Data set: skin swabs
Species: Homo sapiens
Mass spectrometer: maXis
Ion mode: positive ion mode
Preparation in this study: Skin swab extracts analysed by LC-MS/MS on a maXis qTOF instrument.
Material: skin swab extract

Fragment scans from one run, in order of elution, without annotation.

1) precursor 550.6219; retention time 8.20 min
LARGE, above 10% of base peak: 550.6225; 117.0895; 233.1695; 184.1136; 248.8623; 427.3734. SMALL, below 10%: 547.3947; 548.6111; 162.1230; 157.1243; 175.1305; 134.0853; 531.3556; 457.3665; 342.7457; 228.1092; 121.1013; 220.8565; 159.1365; 223.0552; 101.1071; 335.1315.

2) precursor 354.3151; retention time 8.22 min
LARGE, above 10% of base peak: 354.3166; 331.3010; 332.3020; 313.2842. SMALL, below 10%: 314.2947; 117.0715; 149.0961; 95.0122; 295.2791; 77.0001; 113.0802; 99.0597; 147.0840; 114.0762; 313.2477; 315.2971; 155.1203; 111.0595; 286.7420; 111.1150; 103.0523; 128.0933.

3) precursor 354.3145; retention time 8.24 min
LARGE, above 10% of base peak: 354.3152; 331.3017; 332.3041. SMALL, below 10%: 313.2923; 129.0719; 101.0404; 99.0618; 131.0874; 147.0811; 333.2982; 113.0825; 113.0732; 350.3073; 295.2757; 117.0698; 336.3019; 128.0917; 333.3203; 352.3540; 161.1163; 131.1016; 314.2976.

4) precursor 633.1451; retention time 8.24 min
LARGE, above 10% of base peak: 633.1545; 225.0595; 213.2197; 373.1018; 355.0620. SMALL, below 10%: 472.6909; 89.0590; 205.1463; 299.0654; 151.0740; 209.0941; 630.3998; 356.0711; 177.1136; 311.0189; 631.4650; 447.2852; 215.1442; 372.2397; 357.0760; 415.2601; 466.8610.

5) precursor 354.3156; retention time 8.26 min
LARGE, above 10% of base peak: 354.3158; 331.3012; 332.3039; 313.2860. SMALL, below 10%: 77.0035; 333.3000; 111.0630; 314.2931; 129.0723; 350.3174; 349.3086; 295.2728; 97.0478; 89.0404; 153.1670; 161.1267; 117.0698; 140.1581; 150.1053; 99.0591; 85.0453; 336.3203.

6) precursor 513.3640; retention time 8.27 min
LARGE, above 10% of base peak: 117.0887; 115.1081; 175.1333; 347.2640; 214.1445; 292.2266; 173.1513; 429.2813; 307.2506; 187.9197; 255.1512; 156.1339; 375.2213; 233.1665; 439.7734; 243.1664; 471.0884; 411.1926; 176.1394; 485.3295; 165.0526; 277.9245.

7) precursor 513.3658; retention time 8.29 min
LARGE, above 10% of base peak: 173.1517; 115.1090; 117.0884; 81.0298; 185.1318; 371.2309; 234.1761; 232.1958; 231.1890; 503.3423; 385.2436; 369.2548; 388.2649; 243.1782; 429.2698; 233.1675; 244.1811; 170.0262; 197.1124; 349.2607. SMALL, below 10%: 101.0919; 326.9902.

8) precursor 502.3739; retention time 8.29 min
LARGE, above 10% of base peak: 117.0892; 175.1289; 173.1506; 115.1095; 233.1732; 176.1355; 291.2145; 99.0750; 502.3743; 483.3704; 234.1736; 95.0859; 350.2628; 264.0745; 117.1088; 188.0515; 89.0555; 232.1941; 172.0342; 177.1607; 419.4204; 173.1167.

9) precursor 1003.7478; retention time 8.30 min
LARGE, above 10% of base peak: 173.1524; 231.1935; 115.1104; 347.2853; 289.2322; 1003.7628; 232.2045; 233.1716; 249.2055; 541.4181; 367.2681. SMALL, below 10%: 174.1557; 349.2750; 309.2225; 175.1305; 159.1346; 175.1585; 176.1433; 523.3751; 117.0880; 466.3508; 201.1628.

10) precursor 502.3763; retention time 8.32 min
LARGE, above 10% of base peak: 117.0890; 175.1313; 173.1549; 115.0759; 115.1098; 233.1742; 116.1117; 118.0915; 251.1840; 291.2268; 156.1472; 500.3886; 101.0934; 349.2545; 476.6919; 234.2268; 137.1015; 367.2608; 157.1399; 97.0585; 407.3074; 231.1585.

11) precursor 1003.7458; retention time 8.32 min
LARGE, above 10% of base peak: 173.1518; 231.1947; 115.1110; 289.2350; 1003.7399; 117.0897; 347.2741; 101.0940; 233.1687; 405.3233; 641.1099. SMALL, below 10%: 133.0826; 234.1754; 290.2355; 291.2325; 525.3565; 269.1682; 579.4434; 175.1779; 425.3046; 689.6622; 641.9312.

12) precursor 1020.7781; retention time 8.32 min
LARGE, above 10% of base peak: 1020.7804; 173.1512; 249.2060; 115.1076; 758.5250; 227.1932; 175.1087; 618.8979. SMALL, below 10%: 164.9139; 965.5128; 494.0643; 812.8712; 250.2085; 1004.7310; 423.2770; 648.0013; 973.6917; 1018.6469; 849.6040; 894.2975; 231.1895; 922.5911.

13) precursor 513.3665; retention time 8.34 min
LARGE, above 10% of base peak: 173.1522; 115.1068; 231.1942; 214.1518; 370.2669; 315.1952; 117.0896; 313.2020; 486.3403; 503.3499; 427.2985; 430.2880; 233.1719; 133.0836; 81.0303; 203.1600; 174.1576; 245.8481; 429.3076; 319.9874; 231.1639; 186.0045.

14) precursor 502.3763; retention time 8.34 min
LARGE, above 10% of base peak: 117.0886; 175.1330; 115.1088; 233.1732; 173.1472; 291.2240; 118.0918; 344.2539; 367.2867; 197.1679; 99.0770; 340.9473; 309.2263; 500.1843; 407.2985; 174.1156; 227.2372; 349.2599; 116.1127; 417.2434; 206.0200; 335.8611.

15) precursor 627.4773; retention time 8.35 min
LARGE, above 10% of base peak: 261.2179; 627.4680; 319.2579; 371.1041; 537.7647; 624.3952; 262.2266; 625.8759; 310.2349; 233.1847; 625.7291; 418.8801; 340.8055; 623.8968; 269.2415; 329.2146; 194.1278; 285.0094; 554.8739; 284.8117; 291.1945; 127.1487.

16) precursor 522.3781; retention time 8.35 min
LARGE, above 10% of base peak: 173.1458; 233.1787; 231.1887; 101.0919; 117.0510; 522.3822; 387.2656; 103.0994; 441.3496; 115.1105; 164.9233; 387.2375; 214.1529; 271.2671; 493.0448; 285.8355; 513.3738; 437.3357; 331.2051; 520.3455.

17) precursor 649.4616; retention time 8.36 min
LARGE, above 10% of base peak: 649.4615. SMALL, below 10%: 564.3607; 371.2417; 647.4625; 117.0921; 388.2509; 145.0865; 175.1316; 103.0754; 101.0572; 563.3581; 429.2819; 313.1972; 447.2457; 296.7905; 178.1679; 301.2533; 563.2911; 646.9525; 135.0752; 329.1933; 387.2405.

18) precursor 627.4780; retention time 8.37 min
LARGE, above 10% of base peak: 261.2208; 175.1276; 371.1004; 233.1735; 319.2587; 609.1552; 118.0898; 493.4002; 224.0633; 301.2448; 221.1485; 234.1830; 87.0392; 224.1588; 359.0312; 622.4160; 149.0895; 119.0447; 128.1465; 190.8976; 543.6626; 175.0889.

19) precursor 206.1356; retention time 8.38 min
LARGE, above 10% of base peak: 206.1360; 170.1179; 188.1158. SMALL, below 10%: 148.0764; 76.0725; 102.0504; 181.9763; 133.1022.

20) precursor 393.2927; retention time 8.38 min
LARGE, above 10% of base peak: 393.2929; 228.1217. SMALL, below 10%: 80.9419; 391.3248; 256.0634; 281.1663; 230.7796; 305.7498.

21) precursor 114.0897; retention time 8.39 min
LARGE, above 10% of base peak: 114.0908; 97.0721. SMALL, below 10%: 97.1185.

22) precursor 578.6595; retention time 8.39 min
LARGE, above 10% of base peak: 578.6542; 115.0730. SMALL, below 10%: 466.8056; 575.8932; 101.0937; 117.0842; 211.0187; 157.1149; 285.2927; 494.7045; 576.2609; 215.1654; 147.0999; 533.9315; 337.8396; 391.1659; 394.8564; 413.2528; 577.0972; 501.3388; 352.7902; 239.8004.

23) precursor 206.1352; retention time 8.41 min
LARGE, above 10% of base peak: 206.1363; 170.1207; 76.0758; 119.0602; 188.1244; 130.1200.

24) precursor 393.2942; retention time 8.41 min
LARGE, above 10% of base peak: 149.0203; 393.2953; 150.0273; 101.0587; 196.8675. SMALL, below 10%: 167.0196; 156.1805; 303.8399; 341.3112; 127.0754; 257.0960; 269.8643; 238.0681; 129.0522; 344.2429.

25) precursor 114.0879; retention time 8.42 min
LARGE, above 10% of base peak: 114.0882; 83.0564.

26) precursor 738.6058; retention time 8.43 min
LARGE, above 10% of base peak: 145.1212; 289.2312; 721.5743; 431.2572; 735.5048; 117.0860; 115.0750; 361.2976; 738.6096; 433.3468; 723.4590; 237.2027; 350.1504; 287.1752; 529.7071; 146.1240; 272.2020; 312.2990; 722.5732; 434.3452; 652.5903; 228.1167.

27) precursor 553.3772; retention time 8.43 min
LARGE, above 10% of base peak: 550.6275; 553.3799; 551.6265; 119.9525. SMALL, below 10%: 243.1734; 426.7572; 377.2195; 198.8657; 119.1097; 214.1565; 389.2434; 290.2495; 512.0945; 540.0038; 537.0450; 166.0827; 231.1877; 465.2502; 299.3457; 329.2929; 543.3998; 184.8893.

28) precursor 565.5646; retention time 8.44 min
LARGE, above 10% of base peak: 282.2750; 565.5576; 310.3092; 299.3030; 311.3105; 283.2726; 309.3224; 213.1107. SMALL, below 10%: 300.3065; 238.2327; 247.1777; 358.7907; 228.1186; 268.1032; 279.2213; 373.2133; 141.1580; 551.4537; 518.1613; 281.2903; 445.2675; 548.5516.

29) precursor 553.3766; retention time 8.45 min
LARGE, above 10% of base peak: 553.3834; 551.6311; 550.6287. SMALL, below 10%: 173.1520; 231.1919; 243.1743; 299.3507; 543.3932; 551.6932; 271.2579; 180.1033; 110.0668; 206.1355; 379.7513; 115.1077; 175.1328; 550.9186; 193.1445; 540.5413; 276.8032; 241.2491; 384.7360.

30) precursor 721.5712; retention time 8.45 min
LARGE, above 10% of base peak: 145.1223; 718.7298; 719.9797; 679.7675; 678.4344; 513.3109; 217.1729; 228.1164; 200.8534; 429.2968; 80.9473; 454.2608; 493.2989; 528.7966; 337.9871; 609.3854; 629.2354. SMALL, below 10%: 545.3696; 233.1667; 410.2774; 115.0767; 668.6125.
